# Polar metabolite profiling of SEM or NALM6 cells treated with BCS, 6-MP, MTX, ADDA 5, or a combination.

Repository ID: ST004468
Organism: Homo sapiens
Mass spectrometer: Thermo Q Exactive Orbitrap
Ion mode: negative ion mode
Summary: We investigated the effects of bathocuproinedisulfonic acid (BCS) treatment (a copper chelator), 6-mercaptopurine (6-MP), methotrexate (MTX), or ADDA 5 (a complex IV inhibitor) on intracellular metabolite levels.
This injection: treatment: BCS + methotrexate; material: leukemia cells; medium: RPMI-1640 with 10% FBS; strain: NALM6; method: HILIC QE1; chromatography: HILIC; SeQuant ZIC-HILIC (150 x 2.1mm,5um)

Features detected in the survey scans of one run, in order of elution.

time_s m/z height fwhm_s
520 325.998 6.7e5 5
520 199.025 6.6e5 6
520 125.025 6.6e5 8
520 259.057 6.2e5 4
520 167.005 6.1e5 6
520 181.992 6.0e5 6
520 226.084 5.9e5 4
520 317.028 5.9e5 4
520 142.051 5.9e5 6
520 142.015 5.8e5 16
520 276.988 5.7e5 8
520 401.990 5.3e5 4
520 335.043 5.3e5 4
520 273.073 5.3e5 8
520 365.038 5.2e5 4
520 260.072 5.2e5 3
520 377.018 5.2e5 4
520 399.981 5.0e5 8
520 123.009 4.9e5 27
520 245.031 4.9e5 4
520 139.994 4.9e5 8
520 473.082 4.9e5 8
520 108.022 4.7e5 21
520 230.067 4.7e5 7
520 350.976 4.7e5 6
520 333.028 4.5e5 4
520 167.989 4.4e5 35
520 286.051 4.4e5 5
520 412.065 4.2e5 5
520 157.123 4.2e5 8
522 168.013 7.5e5 21
522 168.984 5.4e5 21
523 603.092 4.7e5 8
523 89.025 4.1e6 21
523 88.004 1.7e6 30
523 291.084 1.6e6 8
523 364.038 1.5e6 8
523 275.041 1.5e6 8
523 160.041 1.4e6 22
523 122.025 1.2e6 29
523 137.036 1.0e6 29
523 366.067 9.6e5 9
523 336.071 9.0e5 6
523 385.016 8.9e5 6
523 193.062 8.2e5 11
523 212.057 6.9e5 10
523 72.993 6.8e5 18
523 251.024 6.7e5 6
523 283.265 5.7e5 10
523 76.970 5.6e5 6
523 647.081 5.2e5 10
523 437.084 4.5e5 11
523 393.038 4.5e5 4
523 386.980 4.5e5 7
523 563.949 4.3e5 10
530 78.959 7.2e5 8
530 151.051 5.4e5 11
530 130.015 5.2e5 10
530 124.040 4.9e5 10
531 306.986 6.4e6 3
531 99.009 5.8e6 13
531 381.982 3.7e6 3
531 110.025 2.9e6 27
531 382.966 2.5e6 3
531 248.969 2.3e6 4
531 274.057 2.3e6 3
531 381.045 2.1e6 11
531 320.063 1.9e6 5
531 88.988 1.7e6 27
531 365.084 1.6e6 4
531 275.041 1.6e6 5
531 80.965 1.5e6 11
531 140.965 1.5e6 11
531 458.041 1.4e6 3
531 305.052 1.3e6 5
531 249.062 1.2e6 5
531 256.023 1.1e6 3
531 255.233 1.0e6 5
531 248.078 1.0e6 5
531 259.985 1.0e6 3
531 182.059 1.0e6 6
531 337.056 1.0e6 5
531 144.030 9.5e5 11
531 258.985 9.4e5 4
531 531.987 9.3e5 8
531 457.057 9.3e5 3
531 100.041 9.2e5 13
531 409.099 9.2e5 5
531 189.052 9.1e5 10
531 319.031 9.1e5 5
531 161.009 9.1e5 11
531 141.019 8.6e5 11
531 321.047 8.5e5 4
531 129.031 8.5e5 27
531 290.991 8.0e5 4
531 366.067 7.9e5 5
531 98.025 7.9e5 19
531 114.020 7.6e5 22
531 336.106 7.1e5 5
531 308.982 7.0e5 4
531 364.070 6.9e5 3
531 267.072 6.0e5 6
531 265.057 5.9e5 4
531 379.034 5.8e5 3
531 175.033 5.6e5 6
531 83.025 5.4e5 18
531 199.025 5.4e5 6
531 76.970 5.2e5 8
531 167.005 5.1e5 11
531 145.062 5.0e5 10
531 337.089 4.9e5 5
531 169.008 4.9e5 10
531 322.981 4.6e5 13
531 393.049 4.6e5 3
531 369.004 4.5e5 8
531 433.072 4.5e5 5
531 213.002 4.3e5 8
533 85.030 4.3e6 11
533 367.052 4.1e6 10
533 119.035 2.4e6 10
533 71.014 1.6e6 13
533 337.042 7.2e5 5
533 88.012 6.9e5 10
536 426.023 6.7e6 7
536 257.982 6.0e6 5
536 313.045 2.6e6 5
536 126.020 1.9e6 26
536 385.063 1.7e6 8
536 318.095 1.3e6 4
536 339.057 1.2e6 8
536 258.039 1.1e6 7
536 259.985 1.0e6 4
536 294.084 9.0e5 3
536 346.056 8.9e5 4
536 134.047 7.4e5 19
536 382.081 6.7e5 6
536 172.958 6.4e5 8
536 276.073 5.7e5 5
536 212.075 5.6e5 42
542 426.023 6.6e6 8
542 94.981 5.4e6 10
542 306.986 5.3e6 8
542 83.014 5.3e6 8
542 89.025 4.8e6 11
542 257.982 4.5e6 8
542 606.076 3.7e6 3
542 75.009 3.6e6 11
542 367.052 3.4e6 8
542 119.035 2.2e6 11
542 361.019 2.0e6 8
542 381.045 1.9e6 3
542 96.970 1.8e6 10
542 341.073 1.8e6 8
542 382.966 1.8e6 8
542 302.052 1.5e6 8
542 80.965 1.5e6 10
542 343.029 1.4e6 8
542 381.982 1.4e6 8
542 385.063 1.4e6 10
542 277.057 1.4e6 8
542 291.084 1.4e6 5
542 281.028 1.3e6 8
542 258.039 1.3e6 4
542 405.030 1.3e6 11
542 365.054 1.3e6 5
542 275.041 1.2e6 5
542 393.038 1.1e6 8
542 335.017 1.1e6 6
542 361.039 9.9e5 8
542 531.987 9.8e5 3
542 140.035 9.3e5 11
542 613.141 9.2e5 8
542 191.009 9.0e5 10
542 403.063 8.9e5 11
542 249.062 8.5e5 5
542 413.067 8.3e5 4
542 102.028 8.2e5 11
542 253.050 7.7e5 8
542 379.029 7.6e5 8
542 299.039 7.5e5 8
542 200.998 7.2e5 40
542 303.036 7.0e5 8
542 337.042 6.8e5 8
542 85.004 6.5e5 6
542 566.114 6.5e5 4
542 375.038 6.2e5 8
542 265.057 6.2e5 8
542 308.982 6.0e5 5
542 124.040 5.7e5 11
542 301.018 5.6e5 4
542 136.033 5.5e5 11
542 346.047 4.7e5 5
542 276.988 4.6e5 8
542 260.993 4.5e5 4
542 256.023 4.4e5 3
542 335.043 4.4e5 4
542 247.046 4.3e5 6
542 169.014 4.2e5 13
544 106.996 1.9e6 10
544 166.044 1.4e6 13
544 88.012 1.3e6 10
544 152.981 7.6e5 11
544 147.022 4.8e5 8
545 425.004 2.1e6 8
546 217.016 9.5e5 13
546 302.534 7.0e5 4
547 426.058 5.3e6 12
547 71.014 3.1e6 10
547 423.040 2.3e6 8
547 100.041 1.9e6 10
547 73.030 1.7e6 10
547 130.999 1.7e6 10
547 294.084 1.3e6 9
547 366.971 1.2e6 11
547 443.014 1.2e6 11
547 190.036 1.1e6 11
547 599.021 1.1e6 7
547 441.051 1.0e6 10
547 161.009 1.0e6 10
547 617.031 9.5e5 7
547 193.035 8.1e5 10
547 502.981 8.1e5 7
547 251.018 6.9e5 8
547 586.993 6.3e5 7
547 207.051 6.3e5 6
547 256.047 5.4e5 5
547 481.041 5.4e5 3
547 283.265 5.3e5 10
547 163.052 5.3e5 10
547 465.090 5.1e5 5
547 583.061 4.8e5 10
547 601.071 4.7e5 11
547 381.543 4.4e5 8
547 397.964 4.4e5 11
550 277.944 6.6e6 9
550 347.041 1.8e6 8
550 366.068 8.3e5 11
550 341.975 7.1e5 13
550 539.068 6.6e5 7
550 520.992 5.2e5 3
554 87.009 6.4e6 6
554 144.007 4.2e6 5
554 180.028 2.6e6 5
555 183.007 8.6e5 16
557 88.988 2.0e6 13
557 112.988 1.0e6 10
557 382.064 5.4e5 4
557 338.074 4.5e5 3
557 116.983 4.5e5 8
559 83.014 6.3e6 6
559 408.048 5.9e6 5
559 406.032 5.1e6 3
559 390.037 4.6e6 5
559 347.041 4.4e6 4
559 306.986 4.3e6 3
559 419.069 4.0e6 6
559 71.014 3.8e6 6
559 110.025 3.3e6 10
559 424.043 3.2e6 3
559 89.025 3.2e6 10
559 100.041 2.7e6 10
559 426.058 2.4e6 5
559 164.057 2.0e6 8
559 130.999 1.7e6 6
559 339.960 1.7e6 4
559 341.975 1.5e6 3
559 184.025 1.3e6 10
559 382.966 1.3e6 3
559 161.009 1.2e6 8
559 166.015 1.2e6 10
559 367.052 1.2e6 6
559 426.023 1.0e6 4
559 539.068 1.0e6 4
559 440.999 9.9e5 3
559 140.035 9.7e5 10
559 366.068 9.2e5 10
559 152.981 8.9e5 6
559 86.001 8.7e5 6
559 118.999 8.2e5 8
559 363.037 7.6e5 3
559 277.057 7.6e5 5
559 341.073 7.3e5 5
559 255.233 7.0e5 5
559 172.025 6.8e5 40
559 504.010 6.6e5 3
559 343.029 6.6e5 5
559 423.040 6.3e5 5
559 116.035 6.1e5 21
559 281.028 6.0e5 5
559 321.047 5.6e5 5
559 405.030 5.3e5 5
559 385.063 4.7e5 6
559 291.084 4.6e5 5
559 422.989 4.5e5 8
559 258.985 4.4e5 10
559 233.012 4.3e5 4
559 441.051 4.2e5 9
560 415.038 2.6e6 7
560 399.042 1.6e6 6
560 73.030 1.5e6 8
560 119.035 1.5e6 8
560 80.965 1.4e6 8
560 417.053 9.7e5 5
560 72.993 9.3e5 11
560 129.030 8.3e5 10
560 98.025 7.8e5 28
560 85.004 7.5e5 16
560 74.025 5.4e5 26
560 83.025 4.4e5 11
562 88.004 1.1e6 28
562 114.020 7.7e5 26
562 146.018 6.5e5 13
562 135.057 4.5e5 24
563 422.027 4.5e6 4
563 306.986 3.8e6 4
563 257.982 3.4e6 5
563 146.022 3.1e6 6
563 174.017 2.1e6 6
563 144.007 2.1e6 6
563 426.042 1.7e6 8
563 103.004 1.7e6 15
563 302.052 1.6e6 4
563 228.997 1.6e6 5
563 128.012 1.4e6 6
563 229.012 1.4e6 4
563 294.084 1.4e6 5
563 73.017 1.3e6 5
563 180.028 1.3e6 6
563 437.019 1.0e6 5
563 320.063 1.0e6 3
563 277.018 9.7e5 5
563 421.025 9.1e5 5
563 99.033 8.4e5 6
563 100.017 6.9e5 5
563 128.007 6.5e5 36
563 259.985 6.0e5 9
563 555.063 5.8e5 6
563 200.998 5.5e5 24
563 365.084 5.5e5 6
563 437.035 5.1e5 3
563 520.005 4.9e5 8
563 379.033 4.6e5 4
563 276.073 4.5e5 3
563 338.074 4.5e5 4
563 339.057 4.4e5 11
563 337.090 4.3e5 4
563 116.007 4.3e5 5
563 382.064 4.3e5 3
567 415.038 1.7e6 8
570 78.959 8.5e5 10
571 306.986 6.8e6 5
571 426.955 6.7e6 4
571 368.009 6.4e6 3
571 406.032 6.4e6 3
571 422.027 6.0e6 3
571 427.055 4.8e6 3
571 257.982 4.1e6 4
571 302.052 4.1e6 6
571 424.043 3.9e6 3
571 333.060 3.1e6 3
571 408.048 2.6e6 3
571 106.996 2.6e6 18
571 382.966 2.5e6 3
571 259.023 2.5e6 3
571 88.988 1.8e6 15
571 294.084 1.6e6 3
571 347.041 1.5e6 3
571 379.034 1.4e6 3
571 229.012 1.3e6 7
571 228.997 1.3e6 7
571 426.058 1.1e6 3
571 335.017 1.1e6 3
571 170.046 1.1e6 8
571 255.233 1.1e6 3
571 426.023 1.1e6 3
571 366.971 1.0e6 11
571 183.971 1.0e6 11
571 366.068 9.9e5 4
571 129.039 9.5e5 21
571 482.083 9.3e5 3
571 320.063 9.1e5 3
571 154.981 8.5e5 11
571 109.041 8.5e5 26
571 277.057 8.4e5 4
571 129.030 7.9e5 10
571 138.986 7.9e5 11
571 279.940 7.8e5 3
571 602.988 7.6e5 3
571 453.994 7.3e5 3
571 323.063 7.2e5 3
571 363.038 7.1e5 3
571 86.025 6.9e5 26
571 113.025 6.6e5 13
571 141.019 6.5e5 13
571 381.049 6.4e5 3
571 305.052 6.3e5 5
571 169.014 6.1e5 13
571 335.074 6.0e5 5
571 189.021 5.9e5 7
571 172.958 5.8e5 11
